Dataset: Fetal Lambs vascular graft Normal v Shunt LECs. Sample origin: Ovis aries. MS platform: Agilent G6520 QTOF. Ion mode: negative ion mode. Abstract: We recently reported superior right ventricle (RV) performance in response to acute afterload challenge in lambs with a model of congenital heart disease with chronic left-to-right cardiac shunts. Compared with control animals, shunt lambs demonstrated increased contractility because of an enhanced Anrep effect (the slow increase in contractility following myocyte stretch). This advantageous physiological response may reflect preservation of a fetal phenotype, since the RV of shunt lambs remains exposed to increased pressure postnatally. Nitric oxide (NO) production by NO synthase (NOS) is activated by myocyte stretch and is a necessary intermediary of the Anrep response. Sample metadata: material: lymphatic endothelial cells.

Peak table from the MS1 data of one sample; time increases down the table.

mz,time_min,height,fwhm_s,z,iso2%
98.950,3.26,7.6e2,10,-,-
311.163,3.26,4.7e2,10,-,-
473.268,3.26,4.7e2,14,-,-
313.037,3.28,1.4e3,25,1,-
185.152,3.28,7.9e2,16,-,-
312.038,3.28,5.5e2,17,-,-
594.944,3.28,5.0e2,9,-,-
280.980,3.29,8.7e2,13,-,-
191.054,3.29,5.9e2,16,-,-
130.089,3.29,4.5e2,9,-,-
199.168,3.31,1.6e3,28,-,-
249.970,3.31,1.0e3,14,-,-
166.051,3.31,6.4e2,34,-,-
429.122,3.31,5.4e2,19,-,-
321.206,3.33,1.1e3,13,-,-
173.956,3.33,1.0e3,18,-,-
138.018,3.33,9.5e2,12,-,-
156.951,3.33,5.9e2,7,-,-
391.008,3.34,1.4e3,22,-,-
241.213,3.34,1.2e3,54,-,-
177.040,3.34,8.5e2,22,-,-
465.295,3.34,7.4e2,6,-,-
112.986,3.34,4.2e2,10,-,-
285.098,3.36,1.3e3,15,-,-
258.921,3.36,7.0e2,13,-,-
437.425,3.36,5.9e2,21,-,-
248.042,3.36,4.8e2,13,-,-
894.911,3.36,4.6e2,20,-,-
208.071,3.38,1.2e3,8,-,-
336.889,3.38,5.1e2,12,-,-
271.083,3.38,4.2e2,8,-,-
254.953,3.39,4.8e2,11,-,-
337.202,3.41,7.8e2,11,-,-
351.220,3.41,6.4e2,6,-,-
194.981,3.41,5.1e2,10,-,-
307.190,3.43,1.3e3,9,-,-
193.053,3.43,1.0e3,34,-,-
377.228,3.43,5.4e2,11,-,-
430.968,3.43,5.1e2,4,-,-
390.805,3.43,4.3e2,6,-,-
116.073,3.44,1.2e3,51,-,-
213.183,3.44,6.3e2,40,-,-
409.397,3.46,7.7e2,13,-,-
323.188,3.46,7.0e2,6,-,-
464.264,3.46,5.1e2,4,-,-
480.959,3.46,4.8e2,16,-,-
425.252,3.46,4.5e2,11,-,-
386.810,3.46,4.2e2,10,-,-
180.989,3.48,1.2e3,42,-,-
115.040,3.48,8.6e2,36,-,-
423.415,3.48,4.1e2,9,-,-
313.034,3.49,1.6e3,9,-,-
176.925,3.49,8.0e2,9,-,-
258.917,3.49,5.4e2,22,-,-
494.959,3.49,5.3e2,28,-,-
395.384,3.51,8.5e2,15,-,-
156.946,3.51,6.6e2,10,-,-
138.942,3.51,6.3e2,7,-,-
894.918,3.51,5.5e2,45,-,-
194.936,3.53,1.1e3,18,-,-
381.366,3.53,9.9e2,17,-,-
89.025,3.53,8.8e2,42,-,-
388.808,3.53,5.1e2,13,-,-
391.012,3.54,1.7e3,44,1,-
309.173,3.54,8.8e2,9,-,-
188.936,3.54,6.9e2,28,-,-
285.041,3.54,6.5e2,14,-,-
130.992,3.56,1.4e3,37,-,-
235.176,3.56,9.8e2,9,-,-
380.967,3.56,8.4e2,13,-,-
352.849,3.56,4.9e2,25,-,-
349.200,3.58,1.3e3,9,-,-
279.158,3.58,1.3e3,12,-,-
694.930,3.58,5.1e2,8,-,-
429.119,3.59,6.3e2,18,-,-
794.922,3.59,4.7e2,15,-,-
313.036,3.61,1.6e3,43,-,-
428.121,3.61,9.2e2,24,-,-
249.111,3.61,7.0e2,12,-,-
144.064,3.61,5.0e2,24,-,-
138.020,3.63,1.2e3,19,-,-
285.091,3.63,1.2e3,14,-,-
233.042,3.63,1.1e3,44,-,-
115.039,3.63,1.0e3,32,-,-
330.973,3.63,9.4e2,6,-,-
271.081,3.63,6.5e2,10,-,-
130.092,3.63,5.9e2,14,-,-
129.055,3.63,5.8e2,9,-,-
353.333,3.64,1.0e3,13,-,-
844.923,3.64,4.6e2,26,-,-
339.193,3.66,1.7e3,12,-,-
227.200,3.66,1.7e3,27,-,-
367.350,3.66,1.5e3,16,1,-
430.965,3.66,4.6e2,13,-,-
183.008,3.66,4.2e2,16,-,-
155.948,3.68,6.8e2,24,-,-
535.242,3.68,6.1e2,14,-,-
199.168,3.69,1.3e3,15,-,-
232.919,3.69,8.8e2,14,-,-
174.952,3.69,6.5e2,5,-,-
425.354,3.69,5.1e2,6,-,-
303.193,3.69,4.5e2,7,-,-
208.068,3.71,1.2e3,17,-,-
249.970,3.71,1.1e3,16,-,-
475.210,3.71,8.4e2,12,-,-
388.801,3.71,5.6e2,8,-,-
129.053,3.71,5.3e2,19,-,-
116.997,3.71,4.6e2,8,-,-
176.926,3.73,6.0e2,12,-,-
156.948,3.74,7.2e2,48,-,-
213.181,3.74,7.1e2,9,-,-
134.971,3.74,5.6e2,15,-,-
336.891,3.74,4.1e2,8,-,-
116.963,3.76,1.9e3,86,-,-
136.936,3.76,1.6e3,86,-,-
426.122,3.76,1.0e3,22,-,-
353.338,3.76,9.2e2,9,-,-
325.302,3.76,7.3e2,8,-,-
135.048,3.76,6.8e2,7,-,-
355.278,3.76,4.4e2,7,-,-
272.058,3.78,1.4e3,26,-,-
280.980,3.78,9.5e2,7,-,-
233.039,3.78,8.6e2,12,-,-
271.077,3.78,7.5e2,12,-,-
249.110,3.78,6.4e2,9,-,-
521.225,3.78,5.9e2,15,-,-
380.973,3.78,4.3e2,9,-,-
176.979,3.79,6.5e2,43,-,-
113.025,3.81,7.1e2,35,-,-
394.968,3.81,6.9e2,17,-,-
176.983,3.81,6.1e2,9,-,-
134.975,3.81,5.8e2,9,-,-
339.323,3.83,2.2e3,9,1,-
239.066,3.83,2.0e3,11,-,-
386.813,3.83,5.4e2,12,-,-
121.030,3.84,1.7e3,9,-,-
141.016,3.84,1.3e3,103,-,-
325.307,3.84,8.0e2,4,-,-
258.920,3.84,5.8e2,7,-,-
309.144,3.84,4.1e2,8,-,-
235.181,3.86,8.6e2,11,-,-
173.958,3.86,7.1e2,9,-,-
185.154,3.88,6.9e2,10,-,-
115.042,3.89,6.4e2,7,-,-
166.051,3.89,5.4e2,19,-,-
694.945,3.91,4.6e2,19,-,-
176.044,3.93,1.7e3,93,-,-
101.025,3.93,1.3e3,82,-,-
199.166,3.93,1.3e3,13,-,-
275.168,3.93,7.8e2,11,-,-
391.012,3.96,1.2e3,17,-,-
322.159,3.96,7.1e2,15,-,-
944.918,3.96,5.2e2,17,-,-
312.296,3.99,1.9e3,21,-,-
298.278,3.99,5.4e2,9,-,-
258.917,3.99,5.0e2,6,-,-
744.937,4.01,5.9e2,7,-,-
242.217,4.01,4.1e2,5,-,-
426.119,4.03,7.0e2,22,-,-
494.948,4.03,5.1e2,12,-,-
135.045,4.03,4.6e2,14,-,-
272.059,4.04,1.1e3,35,-,-
232.925,4.04,7.5e2,7,-,-
352.850,4.04,4.9e2,26,-,-
644.948,4.04,4.2e2,14,-,-
235.179,4.06,1.1e3,20,-,-
367.239,4.06,1.1e3,15,-,-
138.019,4.06,1.0e3,32,-,-
173.955,4.06,8.3e2,21,-,-
177.044,4.06,7.6e2,26,-,-
386.810,4.06,5.1e2,15,-,-
428.120,4.06,4.8e2,13,-,-
365.258,4.08,1.3e3,22,-,-
330.975,4.08,8.6e2,31,-,-
188.938,4.08,5.5e2,37,-,-
135.971,4.09,1.5e3,71,-,-
61.990,4.09,7.2e2,39,-,-
200.018,4.09,5.9e2,8,-,-
144.066,4.11,5.6e2,29,-,-
144.110,4.11,5.4e2,7,-,-
444.960,4.11,5.1e2,21,-,-
457.217,4.11,4.4e2,16,-,-
285.094,4.13,1.3e3,21,-,-
174.957,4.13,7.4e2,20,-,-
509.335,4.13,5.4e2,9,-,-
844.917,4.13,4.9e2,18,-,-
250.142,4.13,4.9e2,8,-,-
172.143,4.13,4.9e2,17,-,-
480.954,4.13,4.5e2,9,-,-
248.041,4.13,4.3e2,8,-,-
263.050,4.14,1.1e3,22,-,-
505.117,4.14,8.4e2,10,-,-
330.971,4.14,6.6e2,18,-,-
299.259,4.16,6.3e2,18,-,-
176.983,4.16,5.7e2,19,-,-
594.950,4.16,4.5e2,17,-,-
134.971,4.18,6.6e2,25,-,-
176.929,4.18,5.8e2,8,-,-
235.175,4.19,1.3e3,11,1,-
253.022,4.19,4.6e2,8,-,-
429.117,4.19,4.2e2,20,-,-
209.065,4.21,2.2e3,42,-,-
187.097,4.21,1.8e3,28,-,-
193.052,4.21,1.1e3,33,-,-
185.150,4.21,9.3e2,17,-,-
253.085,4.21,8.0e2,9,-,-
129.056,4.21,7.0e2,21,-,-
282.250,4.21,5.9e2,24,-,-
285.088,4.23,1.3e3,9,-,-
391.008,4.23,1.0e3,15,-,-
744.929,4.23,5.1e2,19,-,-
401.224,4.23,5.0e2,15,-,-
509.342,4.23,4.2e2,7,-,-
351.224,4.24,2.0e3,9,1,-
295.228,4.24,5.6e2,6,-,-
270.249,4.26,2.1e3,24,-,-
198.064,4.26,1.5e3,19,-,-
230.983,4.26,1.2e3,9,-,-
286.266,4.26,8.2e2,6,-,-
354.848,4.26,6.1e2,31,-,-
156.951,4.26,5.7e2,10,-,-
166.048,4.26,5.6e2,16,-,-
256.376,4.28,9.0e2,8,-,-
390.805,4.28,5.3e2,9,-,-
281.247,4.29,2.0e3,15,-,-
427.123,4.29,1.7e3,16,-,-
544.949,4.29,5.8e2,23,-,-
353.211,4.29,5.8e2,7,-,-
794.929,4.29,5.7e2,45,-,-
480.964,4.29,5.2e2,17,-,-
212.072,4.29,4.7e2,13,-,-
176.925,4.31,5.3e2,10,-,-
694.936,4.31,5.3e2,22,-,-
174.953,4.34,7.9e2,49,-,-
115.041,4.34,6.9e2,13,-,-
185.153,4.34,6.8e2,32,-,-
380.967,4.34,6.2e2,27,-,-
313.038,4.36,1.2e3,11,-,-
194.980,4.36,6.0e2,7,-,-
113.024,4.36,5.5e2,22,-,-
89.026,4.36,5.2e2,19,-,-
944.922,4.36,5.1e2,13,-,-
352.850,4.36,4.7e2,8,-,-
129.093,4.38,2.1e3,34,-,-
253.213,4.38,7.6e2,12,-,-
158.126,4.39,1.3e3,79,-,-
246.046,4.39,6.6e2,15,-,-
844.927,4.39,4.7e2,22,-,-
391.013,4.41,1.1e3,28,-,-
155.945,4.41,7.1e2,45,-,-
594.947,4.41,5.6e2,15,-,-
247.048,4.43,2.0e3,7,-,-
180.993,4.43,7.6e2,9,-,-
394.968,4.43,5.1e2,10,-,-
198.955,4.43,4.3e2,7,-,-
115.076,4.44,1.9e3,112,-,-
352.217,4.44,8.2e2,7,-,-
130.091,4.44,6.9e2,46,-,-
388.805,4.44,6.2e2,7,-,-
944.911,4.44,5.3e2,19,-,-
194.933,4.46,1.1e3,8,-,-
337.230,4.46,1.1e3,22,-,-
193.052,4.46,1.1e3,15,-,-
176.979,4.46,6.7e2,12,-,-
295.220,4.48,7.5e2,20,-,-
894.922,4.48,6.2e2,19,-,-
267.231,4.48,5.6e2,7,-,-
173.959,4.49,8.1e2,13,-,-
295.226,4.49,6.3e2,13,-,-
386.812,4.49,4.7e2,10,-,-
325.178,4.49,4.2e2,9,-,-
286.912,4.49,4.2e2,12,-,-
136.939,4.51,1.2e3,14,-,-
352.222,4.51,8.6e2,20,-,-
145.047,4.51,5.6e2,5,-,-
176.929,4.51,5.5e2,13,-,-
302.220,4.54,1.7e3,22,-,-
230.984,4.54,9.3e2,12,-,-
269.038,4.54,4.2e2,5,-,-
242.220,4.56,1.5e3,22,-,-
235.179,4.56,1.4e3,16,-,-
285.101,4.56,1.2e3,11,-,-
130.993,4.56,1.2e3,26,-,-
188.938,4.56,7.6e2,18,-,-
180.989,4.56,7.2e2,9,-,-
176.985,4.56,4.2e2,7,-,-
156.953,4.58,1.2e3,14,-,-
116.077,4.58,1.0e3,21,-,-
258.921,4.58,8.5e2,6,-,-
267.234,4.58,5.3e2,15,-,-
232.922,4.59,1.2e3,4,-,-
209.072,4.59,1.0e3,20,-,-
239.129,4.59,8.2e2,6,-,-
115.079,4.61,1.4e3,8,-,-
152.035,4.61,1.3e3,25,-,-
330.981,4.61,9.2e2,10,-,-
134.976,4.61,8.5e2,27,-,-
129.054,4.61,7.7e2,12,-,-
293.178,4.61,6.8e2,12,-,-
944.929,4.61,5.4e2,8,-,-
229.208,4.61,4.2e2,11,-,-
198.963,4.63,4.5e2,12,-,-
644.964,4.63,4.4e2,10,-,-
176.931,4.64,6.5e2,14,-,-
239.134,4.68,9.5e2,7,-,-
166.051,4.68,5.4e2,7,-,-
494.958,4.68,4.1e2,10,-,-
115.042,4.69,9.6e2,8,-,-
194.938,4.71,1.5e3,38,-,-
212.075,4.71,4.8e2,19,-,-
271.086,4.73,6.6e2,20,-,-
173.963,4.74,7.6e2,14,-,-
394.978,4.74,5.1e2,12,-,-
152.041,4.76,1.2e3,9,-,-
180.997,4.76,8.1e2,5,-,-
98.958,4.76,7.7e2,5,-,-
794.962,4.76,5.5e2,6,-,-
136.943,4.78,1.3e3,9,-,-
174.964,4.78,6.7e2,5,-,-
253.024,4.79,4.2e2,10,-,-
115.080,4.81,1.8e3,6,-,-
247.062,4.81,1.5e3,6,-,-
122.968,4.81,1.2e3,62,-,-
480.979,4.81,5.5e2,12,-,-
386.825,4.81,5.2e2,13,-,-
171.145,4.83,2.3e3,6,-,-
130.999,4.83,1.1e3,9,-,-
235.188,4.83,9.9e2,9,-,-
138.950,4.88,7.1e2,9,-,-
129.098,4.94,2.0e3,14,-,-
399.232,4.94,5.5e2,6,-,-
430.988,4.94,5.3e2,5,-,-
116.968,4.96,1.8e3,9,-,-
233.056,4.96,1.4e3,5,-,-
284.277,4.96,1.4e3,6,-,-
258.930,4.96,8.5e2,6,-,-
115.046,4.96,7.5e2,11,-,-
286.919,4.96,5.6e2,5,-,-
241.082,4.96,5.0e2,11,-,-
197.026,4.96,4.9e2,4,-,-
352.863,4.96,4.3e2,10,-,-
138.025,4.98,9.3e2,8,-,-
293.183,4.98,7.4e2,7,-,-
121.036,4.99,1.2e3,11,-,-
281.256,4.99,4.9e2,6,-,-
143.114,5.01,2.3e3,14,-,-
256.247,5.01,1.8e3,9,-,-
232.932,5.01,1.8e3,11,-,-
208.940,5.01,5.9e2,7,-,-
311.212,5.03,1.2e3,6,-,-
173.964,5.03,1.1e3,14,-,-
200.180,5.03,7.3e2,7,-,-
134.979,5.03,6.8e2,8,-,-
257.150,5.03,6.4e2,12,-,-
138.947,5.03,5.1e2,8,-,-
894.969,5.03,4.6e2,11,-,-
130.097,5.06,5.3e2,11,-,-
265.158,5.08,1.6e3,11,-,-
285.112,5.08,1.2e3,22,-,-
794.968,5.08,5.9e2,11,-,-
210.932,5.08,4.7e2,8,-,-
138.036,5.09,7.2e2,10,-,-
135.977,5.11,1.6e3,16,-,-
395.206,5.11,8.7e2,21,-,-
174.976,5.13,7.8e2,10,-,-
177.058,5.14,1.0e3,7,-,-
116.971,5.16,1.9e3,14,-,-
176.065,5.18,1.7e3,10,-,-
194.957,5.18,1.2e3,8,-,-
130.104,5.21,5.2e2,11,-,-
115.082,5.23,1.6e3,25,-,-
129.062,5.23,6.8e2,8,-,-
245.051,5.23,6.3e2,7,-,-
141.022,5.28,1.1e3,25,-,-
121.035,5.28,1.1e3,10,-,-
317.223,5.28,6.6e2,9,-,-
297.200,5.29,1.9e3,7,-,-
284.279,5.29,9.5e2,7,-,-
213.026,5.29,8.7e2,8,-,-
98.958,5.44,1.2e3,9,-,-
176.055,5.46,1.9e3,8,-,-
59.018,5.46,9.8e2,43,-,-
134.982,5.48,6.8e2,9,-,-
209.079,5.51,4.0e2,6,-,-
119.028,5.53,9.2e2,7,-,-
115.046,5.54,5.7e2,8,-,-
232.937,5.56,2.0e3,9,-,-
116.970,5.56,2.0e3,9,-,-
141.026,5.56,1.4e3,9,-,-
131.001,5.56,1.1e3,9,-,-
116.080,5.56,1.1e3,14,-,-
119.030,5.69,1.0e3,8,-,-
129.096,5.71,1.9e3,8,-,-
115.079,5.73,1.6e3,7,-,-
122.971,5.74,1.3e3,7,-,-
354.856,5.74,4.3e2,4,-,-
116.967,5.76,1.8e3,11,-,-
173.961,5.78,8.3e2,8,-,-
138.954,5.81,8.3e2,10,-,-
247.064,5.83,1.0e3,6,-,-
